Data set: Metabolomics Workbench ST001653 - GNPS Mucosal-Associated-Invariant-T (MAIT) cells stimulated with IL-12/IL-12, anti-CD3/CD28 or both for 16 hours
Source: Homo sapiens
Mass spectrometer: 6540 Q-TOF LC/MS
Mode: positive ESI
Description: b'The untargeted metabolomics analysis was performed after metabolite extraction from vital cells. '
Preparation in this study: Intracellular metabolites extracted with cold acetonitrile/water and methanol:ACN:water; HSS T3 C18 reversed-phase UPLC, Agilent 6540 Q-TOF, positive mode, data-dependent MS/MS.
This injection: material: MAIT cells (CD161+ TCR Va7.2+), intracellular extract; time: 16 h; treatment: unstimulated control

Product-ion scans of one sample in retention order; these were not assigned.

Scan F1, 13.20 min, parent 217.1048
(80.9468;100)
(108.0887;55)
(135.0428;52)
(116.9603;47)
(102.0895;42)
(62.0584;39)
(172.9311;24)
(83.0474;20)
(217.1034;16)
(140.1804;11)
(136.9285;10)
(100.0732;9)
(155.0676;9)
(175.7885;7)
(178.0107;5)
(83.0659;4)
(108.1258;4)
(80.9932;3)

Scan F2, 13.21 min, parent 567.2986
(567.2977;100)
(97.0639;7)
(490.9503;6)
(286.8917;6)
(371.2149;6)
(226.9513;5)
(407.1893;5)
(498.7168;5)
(528.2686;5)
(382.8920;4)
(492.9027;4)
(228.1560;4)
(436.8148;4)
(508.7502;4)
(177.1166;4)
(521.9480;3)
(471.8024;3)
(515.9224;3)

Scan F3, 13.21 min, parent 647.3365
(647.3371;100)
(216.1220;35)
(632.6413;12)
(407.2005;10)
(433.2164;8)
(501.6696;8)
(442.8719;8)
(569.9654;7)
(607.7694;7)
(326.2296;7)
(517.8731;7)
(515.7965;7)
(459.2208;6)
(608.8475;6)
(576.3461;6)
(440.1631;5)
(411.6860;5)
(376.8554;5)

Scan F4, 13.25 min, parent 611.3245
(611.3256;100)
(571.8123;3)
(439.1922;2)
(563.4415;2)
(564.8345;2)
(384.8788;2)
(566.7265;2)
(307.1582;1)
(567.2947;1)
(462.0399;1)
(311.1404;1)
(609.2892;1)
(608.0154;1)
(465.8343;1)

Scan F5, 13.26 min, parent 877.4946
(877.4930;100)
(367.2065;8)
(799.6126;7)
(777.8265;7)
(780.8044;6)
(861.7227;4)
(772.5667;4)
(810.5788;4)
(265.9638;3)
(112.8943;3)
(840.7053;3)
(862.0825;2)
(750.9387;2)
(730.1957;2)
(843.4918;2)
(826.4422;2)
(632.8072;2)
(728.9269;1)

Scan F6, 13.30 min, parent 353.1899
(353.1921;100)
(304.1998;48)
(112.0774;46)
(111.0053;43)
(90.9747;33)
(165.1290;26)
(310.0923;23)
(176.0566;23)
(294.2039;22)
(264.0347;22)
(93.0301;22)
(335.1826;20)
(278.8927;18)
(81.0687;16)
(219.0828;16)
(202.1051;15)
(188.1572;14)
(80.9460;13)

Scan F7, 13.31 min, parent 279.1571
(110.0087;100)
(109.0770;64)
(148.9600;63)
(203.9683;60)
(80.9472;50)
(234.9446;44)
(101.0701;44)
(262.1777;43)
(187.1869;42)
(165.0889;35)
(121.0983;32)
(79.0523;32)
(161.0953;31)
(233.0684;15)
(225.9220;13)
(262.7271;11)
(149.0137;5)
(204.0109;5)

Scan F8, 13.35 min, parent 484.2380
(450.2438;100)
(450.7455;27)
(451.2458;12)
(80.9470;7)
(422.8097;5)
(278.1945;5)
(428.2324;5)
(150.0632;5)
(89.0586;4)
(131.0718;4)
(420.1272;4)
(461.2349;4)
(87.0444;4)
(333.2387;4)
(118.0934;3)
(351.8249;3)
(284.1819;3)
(299.8766;3)

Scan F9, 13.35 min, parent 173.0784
(96.9600;100)
(83.9296;39)
(73.0627;24)
(116.9912;14)
(82.9176;7)
(144.0778;4)
(100.9329;4)
(103.9736;4)
(99.1105;3)
(73.9962;3)
(97.0099;3)
(144.9812;3)
(83.9756;2)

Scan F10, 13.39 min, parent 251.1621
(251.1581;100)
(99.0784;48)
(169.1185;44)
(158.9037;35)
(190.9374;33)
(195.1030;32)
(86.0703;17)
(103.0604;9)
(172.8019;8)
(158.9471;3)
(123.9815;3)

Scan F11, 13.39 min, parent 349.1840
(349.1837;100)
(202.1075;21)
(116.1044;14)
(319.1467;12)
(140.1434;12)
(196.0900;11)
(291.8853;9)
(84.9592;7)
(222.9021;6)
(149.8438;5)
(119.0837;5)
(160.0620;4)
(268.2609;4)
(303.1586;4)
(257.2442;3)
(324.1742;3)
(237.1051;2)
(275.9855;2)

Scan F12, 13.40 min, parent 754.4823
(754.4771;100)
(106.9539;63)
(302.1909;46)
(385.2689;36)
(711.6967;33)
(96.9212;30)
(158.9628;30)
(664.6558;29)
(399.2313;28)
(175.0327;28)
(70.8980;23)
(516.0081;22)
(624.2994;18)
(708.9694;17)
(709.0886;16)
(692.9015;15)
(725.6508;14)
(696.3013;14)

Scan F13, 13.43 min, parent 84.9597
(84.9603;100)
(63.4762;52)
(63.5012;6)

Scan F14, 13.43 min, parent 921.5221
(921.5217;100)
(242.9273;9)
(213.1562;7)
(474.1847;7)
(99.0438;6)
(917.8864;5)
(878.7434;4)
(804.8643;4)
(841.7297;4)
(586.4786;3)
(810.9960;3)
(512.9712;3)
(154.0228;3)
(729.2784;2)
(909.8646;2)
(740.3869;2)
(321.1678;2)
(909.3856;2)

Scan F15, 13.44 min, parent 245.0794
(73.0277;100)
(228.2330;54)
(160.8997;54)
(90.9028;42)
(142.0834;41)
(167.1009;25)
(227.1630;24)
(189.8211;23)
(204.8876;18)
(228.2711;8)
(73.0506;8)
(204.9072;4)

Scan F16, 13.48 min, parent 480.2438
(480.2468;100)
(458.7285;53)
(449.2332;26)
(459.2387;24)
(437.2150;24)
(376.1970;22)
(392.2091;22)
(414.2015;21)
(80.9468;19)
(459.7284;18)
(286.1866;16)
(450.2439;15)
(80.0543;14)
(427.1980;13)
(349.1734;13)
(436.2060;12)
(102.0912;12)
(175.0557;12)

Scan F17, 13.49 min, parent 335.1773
(156.1038;100)
(123.1168;67)
(109.0621;59)
(90.9751;59)
(169.0423;56)
(190.0554;55)
(230.8751;34)
(306.0269;31)
(177.0605;30)
(291.1084;30)
(305.1730;24)
(160.0435;23)
(228.1198;22)
(335.1809;19)
(320.1097;19)
(275.8664;12)
(156.1556;11)
(123.1654;5)

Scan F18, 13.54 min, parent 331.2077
(331.2081;100)
(245.1457;18)
(269.8021;15)
(240.8584;13)
(275.0926;11)
(256.8826;11)
(135.0539;11)
(107.0848;9)
(71.0486;8)
(228.1207;6)
(286.8828;5)
(80.9448;4)
(258.1682;4)
(175.0731;3)
(109.1084;2)
(80.0930;2)
(245.1942;2)
(269.8777;1)

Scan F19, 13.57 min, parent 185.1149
(99.9681;100)
(84.9600;84)
(98.9610;53)
(130.1587;49)
(104.9453;41)
(84.9448;39)
(145.1924;38)
(157.8888;31)
(97.9890;25)
(131.1591;24)
(146.0577;23)
(129.8967;20)
(160.8950;9)
(84.9988;6)
(96.9585;5)
(100.0232;4)
(98.0183;3)
(160.9124;3)

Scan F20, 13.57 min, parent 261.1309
(261.1319;100)
(193.0824;10)
(248.1032;10)
(113.9627;7)
(128.0704;4)
(188.0875;2)
(193.1284;1)

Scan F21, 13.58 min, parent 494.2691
(494.2690;100)
(457.5401;1)
(413.7300;1)

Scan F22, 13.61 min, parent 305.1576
(305.1565;100)
(70.0730;20)
(246.0123;17)
(101.0417;16)
(90.9761;15)
(167.0676;14)
(249.1434;10)
(244.8617;7)
(289.7503;6)
(187.8848;3)
(229.7422;3)
(255.8573;2)
(303.0973;2)
(91.0064;2)
(246.0558;2)
(260.0567;1)
(91.0201;1)
(167.1143;1)

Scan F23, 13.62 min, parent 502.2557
(502.2572;100)
(480.7382;31)
(480.2450;23)
(277.0952;12)
(470.2465;12)
(454.9480;12)
(458.2250;11)
(233.0682;11)
(184.1660;10)
(365.1489;8)
(477.2501;7)
(472.7537;7)
(472.2608;6)
(243.1213;5)
(436.2120;5)
(215.1291;5)
(448.7837;5)
(239.0825;5)

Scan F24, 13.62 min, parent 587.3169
(587.3203;100)
(216.1199;36)
(373.1980;35)
(399.9561;34)
(553.7998;26)
(309.1601;26)
(459.2577;24)
(367.2074;22)
(89.0590;19)
(538.2935;18)
(217.1175;16)
(213.1568;16)
(441.0638;16)
(119.0868;15)
(452.8696;15)
(496.2628;15)
(414.7288;13)
(440.2321;12)

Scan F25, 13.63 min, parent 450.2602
(89.0599;100)
(102.0671;99)
(87.0463;60)
(429.1806;48)
(71.0472;31)
(73.0648;29)
(392.7561;29)
(307.1121;28)
(80.0543;27)
(219.8977;19)
(133.0837;19)
(333.7254;19)
(430.2206;17)
(419.2359;17)
(138.0309;17)
(435.4563;16)
(390.6627;14)
(419.2015;14)

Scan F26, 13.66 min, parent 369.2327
(369.2354;100)
(202.1042;27)
(237.1084;25)
(90.9752;25)
(295.1477;24)
(351.2262;19)
(137.0583;19)
(360.0514;19)
(181.0818;18)
(135.1072;15)
(80.9469;14)
(197.0765;10)
(281.9847;10)
(282.0674;9)
(114.1297;9)
(338.1540;7)
(236.9070;7)
(352.2037;6)

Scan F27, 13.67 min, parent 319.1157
(87.0425;100)
(192.0998;63)
(238.8619;48)
(246.1328;44)
(260.0585;37)
(112.0220;33)
(233.0680;24)
(218.8387;24)
(286.1632;20)
(289.1376;18)
(83.1074;15)
(227.2106;14)
(261.1402;14)
(275.3040;14)
(261.1573;8)
(246.1986;3)

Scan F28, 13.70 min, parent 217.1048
(217.1033;100)
(79.0543;36)
(155.0660;33)
(112.0469;24)
(125.0228;17)
(156.9558;16)
(195.0720;6)
(155.1958;4)
(155.1226;2)

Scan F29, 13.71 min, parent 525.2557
(494.2689;100)
(502.2532;51)
(502.7525;33)
(494.7681;32)
(503.2540;15)
(73.0293;10)
(458.2254;9)
(186.9105;7)
(277.0962;5)
(233.0694;5)
(137.0633;5)
(353.1913;4)
(145.0615;4)
(509.2334;4)
(495.2300;4)
(378.8966;4)
(103.1316;4)
(416.7982;4)

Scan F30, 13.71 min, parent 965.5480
(965.5510;100)
(805.1735;35)
(918.6029;20)
(286.1694;12)
(555.8600;10)
(930.5566;10)
(948.7341;10)
(695.7273;10)
(242.9218;9)
(902.5929;9)
(916.3847;8)
(922.6874;7)
(915.8076;7)
(922.8345;5)
(945.8671;5)
(951.0078;4)
(787.3107;4)
(868.1102;4)
